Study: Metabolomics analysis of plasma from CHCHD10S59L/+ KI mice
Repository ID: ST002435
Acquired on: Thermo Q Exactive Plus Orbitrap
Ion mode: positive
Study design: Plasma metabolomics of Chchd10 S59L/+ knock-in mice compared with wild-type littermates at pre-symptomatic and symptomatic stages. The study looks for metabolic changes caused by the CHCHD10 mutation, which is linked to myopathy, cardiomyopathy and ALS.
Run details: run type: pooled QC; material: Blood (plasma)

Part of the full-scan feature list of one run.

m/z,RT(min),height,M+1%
352.322,1.22,4.7e7,23
107.086,1.22,2.1e7,11
537.537,1.22,1.7e7,40
171.102,1.22,1.7e7,-
611.538,1.22,1.1e7,39
117.070,1.22,1.0e7,11
111.081,1.22,7.9e6,-
200.165,1.22,7.5e6,14
91.055,1.22,6.9e6,-
198.149,1.22,5.2e6,-
136.084,1.22,4.8e6,-
368.317,1.22,3.1e6,-
335.295,1.22,2.9e6,-
153.091,1.23,4.6e7,10
125.097,1.23,2.8e7,11
173.118,1.23,1.8e7,11
81.071,1.23,1.1e7,8
137.096,1.23,9.6e6,-
212.202,1.23,5.6e6,11
83.086,1.23,5.4e6,-
69.071,1.23,4.0e6,-
270.280,1.23,3.4e6,-
141.091,1.23,3.2e6,-
326.306,1.23,3.1e6,-
375.323,1.23,3.0e6,-
85.066,1.23,2.9e6,-
59.037,1.23,2.9e6,-
216.160,1.23,2.9e6,-
256.264,1.23,5.4e8,17
172.134,1.23,1.9e8,11
109.102,1.23,1.0e8,10
188.129,1.23,8.8e7,8
155.107,1.23,6.9e7,14
142.123,1.23,3.9e7,10
118.066,1.23,2.4e7,7
247.243,1.23,2.0e7,21
119.086,1.23,1.1e7,11
659.523,1.23,1.1e7,40
93.071,1.23,1.0e7,11
415.213,1.23,8.0e6,27
561.537,1.23,7.3e6,49
97.102,1.23,5.8e6,-
193.123,1.23,3.3e6,-
170.118,1.24,1.1e8,10
135.081,1.24,4.5e7,-
152.107,1.24,1.5e7,11
67.055,1.24,1.4e7,8
501.326,1.24,1.2e7,-
336.327,1.24,1.0e7,26
123.117,1.24,6.3e6,15
210.150,1.24,6.1e6,17
114.092,1.24,5.3e6,-
127.112,1.24,4.1e6,-
79.055,1.24,3.5e6,-
310.275,1.24,3.1e6,-
387.194,1.24,2.0e7,20
182.154,1.24,9.6e6,18
324.291,1.24,8.4e6,28
121.102,1.24,5.0e6,-
333.301,1.24,2.9e6,-
280.264,1.25,2.9e8,19
263.238,1.25,4.3e7,20
366.301,1.25,4.5e6,-
298.275,1.25,1.5e8,21
339.302,1.25,2.0e7,22
156.139,1.25,1.3e7,15
299.260,1.25,3.3e6,-
297.290,1.25,3.2e6,-
350.306,1.25,3.1e6,-
228.233,1.26,2.5e7,17
245.227,1.26,1.2e7,-
281.249,1.26,6.7e6,-
284.259,1.26,6.2e6,-
233.227,1.26,1.2e7,18
67.055,1.26,8.4e6,-
318.241,1.26,7.5e6,21
169.123,1.26,6.3e6,-
183.139,1.26,5.2e6,-
243.211,1.26,5.2e6,-
235.091,1.26,4.2e6,-
296.259,1.26,1.1e9,20
279.233,1.26,9.4e7,20
261.222,1.26,1.6e7,-
251.238,1.26,9.9e6,-
414.323,1.27,4.1e6,-
300.282,1.27,3.7e6,-
139.112,1.27,3.0e6,-
277.102,1.27,2.4e7,15
200.201,1.27,1.1e7,14
282.244,1.27,1.0e7,21
394.354,1.28,9.0e6,24
341.317,1.28,7.1e6,23
377.327,1.28,5.6e6,29
262.225,1.28,3.6e6,-
270.244,1.28,2.3e7,19
310.239,1.29,1.1e8,20
292.228,1.29,7.7e7,20
278.249,1.29,3.6e7,19
435.396,1.29,2.1e7,36
293.212,1.29,1.8e7,19
275.202,1.29,6.0e6,19
268.228,1.29,4.0e6,18
256.228,1.29,3.5e6,17
458.349,1.30,8.0e6,27
380.338,1.30,3.1e6,32
268.264,1.30,2.9e6,-
254.212,1.30,1.8e7,16
251.103,1.30,4.6e6,14
237.186,1.30,3.5e6,17
478.199,1.30,3.0e6,26
228.196,1.30,8.6e7,15
193.159,1.30,1.2e7,14
211.170,1.30,9.4e6,17
409.380,1.30,6.7e6,27
242.212,1.30,5.1e6,-
144.983,1.30,3.3e6,-
175.149,1.31,9.2e6,15
312.254,1.31,2.9e7,20
240.196,1.31,8.5e6,19
254.249,1.31,7.3e6,-
391.179,1.31,4.1e6,24
294.244,1.32,1.4e8,20
314.270,1.32,2.7e7,21
276.233,1.32,1.9e7,19
277.217,1.32,1.7e7,22
438.380,1.32,1.5e7,24
161.133,1.32,4.7e6,11
197.154,1.32,3.5e6,-
251.086,1.32,3.4e6,16
355.296,1.32,3.0e6,21
259.206,1.32,3.0e6,24
151.112,1.32,2.9e6,-
214.181,1.32,2.7e7,12
393.195,1.32,1.4e7,22
144.139,1.32,1.2e7,9
328.249,1.32,5.4e6,22
315.135,1.32,4.9e6,20
179.144,1.32,4.1e6,18
203.140,1.32,3.2e6,-
306.207,1.32,3.2e6,-
142.159,1.33,4.9e6,-
226.181,1.33,5.7e7,14
244.191,1.33,2.0e7,14
245.150,1.33,1.8e7,12
254.095,1.33,1.1e7,15
326.234,1.33,7.8e6,21
424.365,1.33,6.4e6,22
180.175,1.33,5.1e6,11
449.375,1.33,4.4e6,36
182.986,1.33,3.6e6,-
200.165,1.34,3.8e7,12
183.139,1.34,6.5e6,13
324.218,1.34,3.4e6,18
212.165,1.34,2.1e7,13
502.375,1.35,1.0e7,29
439.391,1.35,8.0e6,28
316.286,1.35,5.6e6,26
186.149,1.35,2.1e7,11
202.144,1.35,1.7e7,10
165.128,1.35,1.3e7,11
147.117,1.35,1.3e7,12
181.123,1.35,1.2e7,14
199.145,1.35,8.6e6,11
163.112,1.35,5.4e6,10
169.123,1.35,4.4e6,-
268.228,1.35,3.9e6,16
198.149,1.35,6.0e7,11
210.149,1.35,3.7e7,13
228.160,1.35,2.9e7,14
182.155,1.35,2.9e7,12
135.117,1.35,1.6e7,10
181.027,1.35,8.1e6,-
216.160,1.35,7.7e6,12
195.138,1.35,6.1e6,13
152.144,1.35,4.4e6,-
170.154,1.35,4.3e6,-
153.128,1.35,3.8e6,-
482.407,1.36,6.5e6,27
207.160,1.36,7.4e6,12
127.112,1.37,5.4e6,-
111.081,1.37,4.6e6,-
83.086,1.37,3.3e6,-
172.134,1.37,4.7e8,10
109.102,1.37,2.1e8,10
155.107,1.37,1.8e8,9
67.055,1.37,2.4e7,6
137.096,1.37,2.1e7,8
171.150,1.37,9.5e6,-
184.134,1.37,6.7e6,14
154.123,1.37,6.3e6,-
93.071,1.37,5.2e6,-
174.055,1.37,5.2e6,-
546.401,1.37,4.4e6,36
79.055,1.37,3.4e6,-
468.391,1.37,3.2e6,23
173.118,1.38,4.1e7,10
118.066,1.38,2.5e7,10
107.086,1.38,2.3e7,10
152.107,1.38,2.0e7,9
119.086,1.38,1.6e7,12
81.071,1.38,7.2e6,8
123.081,1.38,3.3e6,-
170.118,1.38,3.8e8,10
188.129,1.38,7.6e7,10
142.123,1.38,6.9e7,9
124.113,1.38,6.2e7,8
95.086,1.38,4.0e7,8
353.281,1.38,2.6e7,28
308.223,1.38,2.6e7,26
153.091,1.38,2.4e7,8
125.097,1.38,2.3e7,-
141.091,1.38,2.0e7,8
297.255,1.38,1.9e7,21
381.312,1.38,1.8e7,26
339.265,1.38,1.8e7,22
135.081,1.38,1.5e7,12
530.316,1.38,1.5e7,40
365.281,1.38,8.5e6,25
273.186,1.38,6.4e6,19
117.070,1.38,5.2e6,15
91.055,1.38,5.0e6,-
272.202,1.38,4.8e6,-
526.433,1.38,4.3e6,26
351.265,1.38,4.2e6,24
171.102,1.38,3.9e6,-
280.228,1.38,3.4e6,25
327.265,1.38,3.3e6,-
325.250,1.39,6.7e8,19
158.118,1.39,5.0e7,9
341.245,1.39,3.4e7,21
627.537,1.39,8.1e6,45
323.234,1.39,7.0e6,-
464.284,1.39,4.5e6,31
590.428,1.39,3.4e6,-
367.260,1.39,3.3e6,23
262.217,1.39,3.1e6,-
290.212,1.39,1.2e7,25
291.196,1.39,4.7e6,22
367.297,1.39,4.0e6,28
311.234,1.39,1.0e8,19
339.229,1.39,3.9e7,22
240.079,1.39,7.5e6,15
294.207,1.39,3.9e6,32
223.053,1.39,3.0e6,-
327.229,1.41,2.3e7,18
478.365,1.41,5.1e6,32
309.218,1.41,4.8e6,19
343.260,1.42,5.9e6,19
210.111,1.43,3.0e6,11
231.106,1.43,2.5e7,11
347.232,1.43,6.2e6,-
167.107,1.43,5.5e6,-
160.134,1.44,4.1e7,9
143.107,1.44,7.8e6,10
97.102,1.44,3.8e6,11
116.071,1.44,3.0e6,-
616.179,1.48,1.7e7,38
222.069,1.50,5.0e6,17
105.034,1.51,1.5e7,7
180.066,1.51,1.2e7,9
254.095,1.53,1.0e7,16
114.092,1.53,3.8e6,8
370.308,1.56,7.9e6,23
220.119,1.58,1.7e7,10
327.229,1.62,1.9e7,-
297.218,1.62,7.4e6,18
201.160,1.62,4.0e6,-
323.234,1.63,1.7e7,18
343.260,1.63,5.3e6,20
309.218,1.63,5.3e6,19
386.138,1.63,5.2e6,19
325.213,1.63,5.1e6,22
357.239,1.63,1.0e7,19
242.139,1.63,4.8e6,14
146.060,1.66,1.3e7,10
329.244,1.66,3.8e6,-
287.197,1.66,3.5e6,13
116.071,1.66,3.4e6,-
478.365,1.66,3.2e6,-
113.035,1.67,1.8e7,4
175.087,1.67,3.1e6,-
123.056,1.69,6.5e7,7
250.094,1.69,7.2e6,10
326.379,1.74,7.3e6,24
159.052,1.75,4.3e6,-
139.076,1.75,4.5e6,9
97.066,1.76,3.8e6,-
156.102,1.76,2.4e7,9
186.113,1.80,7.2e6,9
325.250,1.84,4.3e6,21
240.079,1.85,7.1e6,12
153.066,1.85,4.9e6,7
133.061,1.86,2.9e6,-
115.051,1.86,5.6e6,4
139.051,1.88,6.4e6,6
121.040,1.88,1.2e7,6
195.123,1.89,8.9e6,9
61.041,1.93,1.6e8,0
304.301,1.95,2.9e6,20
122.097,1.99,4.6e6,-
169.036,1.99,4.7e6,5
464.284,2.01,5.1e6,31
325.250,2.02,5.5e6,19
139.051,2.02,4.1e7,7
121.040,2.02,3.0e6,6
153.041,2.03,5.4e6,6
171.150,2.04,1.2e8,10
214.156,2.04,8.5e7,11
197.129,2.04,1.1e7,11
430.128,2.04,5.1e6,22
137.096,2.04,3.5e6,10
199.181,2.04,3.1e6,14
109.102,2.05,5.4e6,-
155.107,2.05,3.1e6,10
154.123,2.05,5.0e7,10
172.134,2.05,7.9e6,-
367.272,2.10,4.4e6,-
239.150,2.11,2.5e7,11
533.327,2.11,7.4e6,33
481.283,2.11,3.9e6,-
344.215,2.11,2.9e6,26
256.176,2.11,3.4e6,13
516.301,2.14,4.1e6,-
480.279,2.14,1.4e7,-
498.290,2.14,5.8e6,-
158.118,2.17,5.6e6,-
431.238,2.17,3.8e6,25
176.129,2.18,5.4e6,9
137.046,2.19,2.4e7,6
141.091,2.19,8.4e6,9
429.222,2.19,5.4e6,26
285.182,2.19,4.1e6,-
154.050,2.21,6.9e6,-
186.222,2.21,4.0e6,13
153.066,2.23,1.8e7,8
136.040,2.24,4.4e6,-
157.134,2.25,1.4e7,10
376.215,2.26,4.0e7,10
140.107,2.26,5.6e6,10
74.097,2.26,3.3e6,-
377.207,2.27,7.0e6,24
375.211,2.28,1.7e8,-
224.084,2.32,2.6e8,13
207.058,2.32,8.6e7,13
125.016,2.32,4.5e7,7
179.063,2.32,1.7e7,-
181.060,2.32,5.4e6,-
206.074,2.32,3.8e6,-
200.140,2.32,1.4e7,-
283.176,2.34,8.1e6,13
300.203,2.36,5.1e6,-
118.087,2.37,3.1e6,8
242.139,2.38,9.5e6,14
245.150,2.38,5.3e6,12
154.123,2.38,4.2e6,-
416.112,2.40,7.7e6,19
203.053,2.44,7.0e6,7
431.238,2.45,3.5e6,28
240.171,2.46,6.0e6,14
198.098,2.47,6.9e6,7
180.087,2.48,5.1e6,-
137.046,2.53,1.2e7,6
289.177,2.53,4.7e6,14
180.033,2.53,4.5e6,-
427.118,2.53,1.0e7,18
254.095,2.56,5.2e6,16
144.066,2.56,3.4e6,7
342.141,2.56,3.3e6,15
295.133,2.59,4.8e6,12
366.338,2.67,3.4e6,25
256.301,2.68,6.7e6,19
344.229,2.68,3.9e6,-
517.304,2.77,3.9e6,-
627.537,2.77,2.9e6,-
480.279,2.78,1.1e7,26
533.327,2.78,3.1e7,30
516.300,2.78,1.4e7,-
498.290,2.78,1.3e7,29
462.269,2.78,8.3e6,31
223.053,2.84,3.3e6,-
221.111,2.85,8.4e6,14
333.164,2.94,2.9e7,19
139.051,2.94,4.1e6,-
205.042,2.96,3.5e6,-
240.079,2.96,9.9e7,13
177.047,2.96,4.8e6,12
195.058,2.97,1.0e7,-
197.055,2.97,3.3e6,-
388.255,3.01,4.0e6,18
389.191,3.01,3.8e6,24
171.150,3.06,1.4e7,11
214.156,3.06,1.4e7,12
122.097,3.06,3.2e6,-
154.123,3.06,7.3e6,-
151.031,3.06,3.0e6,-
127.013,3.07,1.3e7,9
208.061,3.09,5.3e6,-
181.060,3.10,4.5e6,-
320.152,3.10,3.9e6,-
319.148,3.14,2.1e7,-
